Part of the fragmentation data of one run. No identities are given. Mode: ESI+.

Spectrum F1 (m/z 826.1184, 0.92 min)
188.0705;29 / 205.0967;11 / 622.0283;100 / 623.0317;16

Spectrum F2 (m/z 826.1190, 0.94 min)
188.0709;26 / 205.0969;11 / 622.0286;100 / 623.0317;17

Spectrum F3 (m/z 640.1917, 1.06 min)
136.0615;100 / 137.0644;9 / 298.0966;81 / 299.0980;10

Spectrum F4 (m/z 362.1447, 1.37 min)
85.0284;8 / 117.0326;4 / 123.0439;48 / 127.0377;6 / 135.0435;11 / 145.0301;12 / 163.0377;100 / 164.0424;10 / 165.0525;17 / 307.0780;5

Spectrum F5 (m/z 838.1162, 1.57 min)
144.0823;21 / 217.0967;26 / 218.1021;4 / 367.1036;7 / 622.0295;100 / 623.0266;15

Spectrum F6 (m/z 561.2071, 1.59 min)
144.0804;100 / 145.0844;17 / 217.0972;65 / 217.1556;9 / 218.0992;14 / 301.1179;20 / 383.0613;5

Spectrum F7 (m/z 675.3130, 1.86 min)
158.0961;47 / 159.0992;7 / 168.0812;5 / 188.0702;16 / 214.0861;32 / 215.0883;6 / 231.1127;100 / 232.1145;17

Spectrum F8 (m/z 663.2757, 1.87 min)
130.0658;4 / 158.0965;56 / 159.1001;5 / 168.0796;5 / 188.0703;14 / 214.0860;38 / 231.1127;100 / 232.1167;13

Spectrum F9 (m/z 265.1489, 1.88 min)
89.0387;4 / 117.0332;26 / 119.0855;4 / 145.0280;100 / 146.0312;5 / 149.0593;25 / 177.0548;98 / 178.0577;7

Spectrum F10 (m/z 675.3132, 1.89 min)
158.0962;46 / 159.1003;7 / 188.0706;11 / 214.0857;31 / 215.0899;6 / 231.1126;100 / 232.1159;13

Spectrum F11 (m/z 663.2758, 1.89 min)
130.0664;5 / 158.0965;62 / 159.1001;10 / 188.0696;13 / 214.0859;34 / 215.0916;6 / 231.1124;100 / 232.1153;17

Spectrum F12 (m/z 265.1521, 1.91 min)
89.0381;5 / 117.0332;27 / 145.0284;94 / 146.0312;7 / 149.0597;27 / 177.0543;100 / 178.0575;7

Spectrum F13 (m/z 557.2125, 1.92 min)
130.0634;6 / 158.0970;60 / 159.1005;11 / 168.0813;6 / 188.0714;21 / 214.0863;42 / 215.0857;9 / 231.1131;100 / 232.1161;21 / 379.0955;4

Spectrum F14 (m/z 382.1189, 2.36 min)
185.0421;19 / 216.0871;31 / 219.0612;25 / 286.0904;12 / 382.1186;100

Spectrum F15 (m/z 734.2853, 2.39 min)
137.0586;18 / 145.0468;5 / 179.0697;23 / 180.0829;4 / 197.0809;23 / 198.0837;4 / 373.1818;6 / 376.1594;10 / 381.1152;100 / 382.1212;5

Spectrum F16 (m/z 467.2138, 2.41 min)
86.0972;6 / 136.0753;100 / 137.0784;13 / 143.1174;14 / 185.0933;4 / 297.1097;18

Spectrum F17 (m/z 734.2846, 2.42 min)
137.0598;26 / 145.0489;7 / 179.0707;28 / 180.0789;5 / 197.0807;21 / 198.0857;5 / 373.1824;6 / 376.1617;11 / 381.1161;100 / 382.1176;7

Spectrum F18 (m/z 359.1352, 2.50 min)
137.0592;100 / 151.0727;5 / 156.0796;18 / 179.0719;14 / 183.0922;5 / 285.1219;4

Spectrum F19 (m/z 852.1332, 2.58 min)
158.0960;34 / 159.0991;9 / 188.0736;9 / 214.0841;15 / 215.0951;5 / 231.1132;100 / 232.1181;11 / 622.0295;68 / 623.0289;13

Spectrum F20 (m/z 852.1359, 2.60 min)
158.0965;38 / 159.0989;5 / 188.0690;12 / 214.0874;22 / 231.1131;100 / 232.1151;20 / 622.0281;81 / 623.0282;9

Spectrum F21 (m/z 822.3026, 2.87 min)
142.0855;8 / 145.0282;9 / 160.0944;8 / 177.0546;100 / 178.0572;10 / 321.0997;11 / 339.1071;13 / 340.1117;5 / 498.1985;14 / 822.3049;7

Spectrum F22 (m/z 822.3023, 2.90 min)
142.0856;12 / 145.0276;11 / 160.0969;8 / 177.0548;100 / 178.0579;13 / 321.0977;7 / 339.1068;15 / 498.1986;10 / 822.3096;7

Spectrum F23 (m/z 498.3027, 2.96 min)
86.0942;7 / 115.0882;7 / 156.1143;8 / 158.0932;6 / 175.1185;18 / 183.1124;16 / 271.1760;19 / 272.1764;4 / 279.0415;7 / 498.3024;100

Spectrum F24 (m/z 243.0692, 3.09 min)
98.9750;51 / 103.0554;17 / 105.0696;100 / 110.9769;22 / 116.9853;18 / 128.9832;19 / 142.9994;17 / 201.0075;30 / 219.0177;71 / 237.0272;87

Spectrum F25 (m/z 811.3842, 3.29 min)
141.1009;14 / 169.0971;30 / 187.1070;100 / 317.1852;15 / 341.2186;14 / 355.1950;18 / 626.3051;20 / 710.3568;43 / 710.8574;18 / 811.3953;15

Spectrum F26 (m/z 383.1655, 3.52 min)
84.0793;5 / 86.0964;5 / 120.0788;9 / 123.0802;8 / 129.1000;8 / 137.0933;12 / 141.1026;5 / 147.1147;5 / 383.1661;100

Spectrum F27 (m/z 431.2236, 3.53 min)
86.0975;3 / 120.0796;8 / 129.0987;3 / 177.0545;6 / 217.1320;12 / 251.1585;3 / 267.1550;3 / 269.1699;3 / 429.2070;35 / 431.2229;100

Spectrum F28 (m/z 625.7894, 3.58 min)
145.0484;27 / 535.7572;47 / 536.2590;31 / 592.3812;98 / 593.3849;37 / 616.7845;100 / 617.2861;72 / 617.7888;27 / 622.0246;24 / 623.0279;40

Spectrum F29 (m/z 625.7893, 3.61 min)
477.9886;6 / 535.7610;8 / 540.0038;14 / 541.0061;12 / 592.3780;10 / 616.7846;13 / 617.2880;9 / 622.0239;66 / 623.0281;100 / 624.0316;16

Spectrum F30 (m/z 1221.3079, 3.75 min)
303.0483;30 / 304.0507;6 / 465.1018;5 / 754.4332;5 / 1210.5790;100 / 1211.5820;17

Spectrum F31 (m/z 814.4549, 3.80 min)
135.0794;38 / 255.2094;54 / 435.2722;70 / 436.2754;16 / 557.3445;19 / 574.3721;100 / 575.3741;40 / 605.3663;80 / 606.3690;39 / 634.3940;22

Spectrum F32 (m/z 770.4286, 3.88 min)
255.2094;43 / 318.1542;48 / 435.2713;38 / 436.2826;15 / 590.3628;15 / 752.4205;100 / 753.4202;62 / 754.4337;92 / 755.4383;37 / 770.4302;32

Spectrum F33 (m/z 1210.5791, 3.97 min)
163.0361;3 / 271.0556;3 / 1210.5806;100

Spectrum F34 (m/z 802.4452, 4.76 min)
86.0954;4 / 253.1626;6 / 289.0823;5 / 368.1919;4 / 401.2906;4 / 402.1644;3 / 514.3713;29 / 515.3723;6 / 613.2552;3 / 802.4464;100

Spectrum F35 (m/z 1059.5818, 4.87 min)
86.0965;1 / 225.1225;1 / 237.1338;1 / 243.1330;2 / 350.2182;2 / 356.2170;1 / 609.3698;1 / 687.3447;2 / 704.3737;1 / 1059.5809;100

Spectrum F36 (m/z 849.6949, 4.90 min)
119.0504;8 / 129.1017;12 / 136.0753;100 / 200.1391;12 / 297.1074;41 / 297.1925;14 / 339.2010;16 / 350.2189;8 / 368.2276;22 / 499.2697;11

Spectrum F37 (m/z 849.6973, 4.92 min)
129.1007;15 / 136.0751;100 / 137.0791;9 / 200.1388;7 / 297.1073;33 / 297.1907;10 / 339.2021;17 / 368.2282;17 / 499.2660;12 / 502.2684;7

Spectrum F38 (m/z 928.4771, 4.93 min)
86.0968;8 / 136.0756;5 / 163.0607;7 / 225.1203;13 / 243.1304;6 / 272.1572;6 / 870.9583;5 / 928.4751;100

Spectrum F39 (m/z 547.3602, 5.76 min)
345.2441;5 / 385.2321;9 / 545.3439;29 / 547.3608;100

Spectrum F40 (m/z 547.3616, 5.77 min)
385.2373;16 / 386.2403;5 / 544.3318;4 / 545.2706;7 / 545.3454;41 / 547.3608;100

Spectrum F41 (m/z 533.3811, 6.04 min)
104.1072;3 / 184.0733;28 / 530.3516;2 / 531.3645;34 / 533.3822;100

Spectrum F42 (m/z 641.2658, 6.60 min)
122.0594;16 / 140.0701;12 / 152.0711;19 / 188.0914;79 / 206.1017;10 / 220.0373;11 / 337.2740;100 / 338.2769;24 / 538.2933;10 / 556.3032;20

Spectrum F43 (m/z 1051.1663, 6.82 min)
104.1075;24 / 184.0738;22 / 483.2494;34 / 484.2530;9 / 520.3409;98 / 521.3442;27 / 542.3222;100 / 543.3258;25 / 1039.6722;15 / 1040.6760;9

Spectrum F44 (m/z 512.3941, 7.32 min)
104.1061;22 / 124.9990;6 / 184.0736;100 / 185.0763;10 / 239.2390;6 / 313.2715;10 / 327.2857;5 / 339.2927;6 / 492.3395;8 / 510.3547;26

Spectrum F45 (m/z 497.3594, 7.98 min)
104.1078;15 / 184.0724;23 / 201.1335;5 / 203.0578;4 / 327.2235;4 / 495.3444;15 / 497.3607;100

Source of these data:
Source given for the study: food metagenome
Mass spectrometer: maXis
Extract: ethanol
Method: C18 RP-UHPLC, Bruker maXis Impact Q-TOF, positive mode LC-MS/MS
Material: food and beverage
Project: Global Foodomics dataset 3500
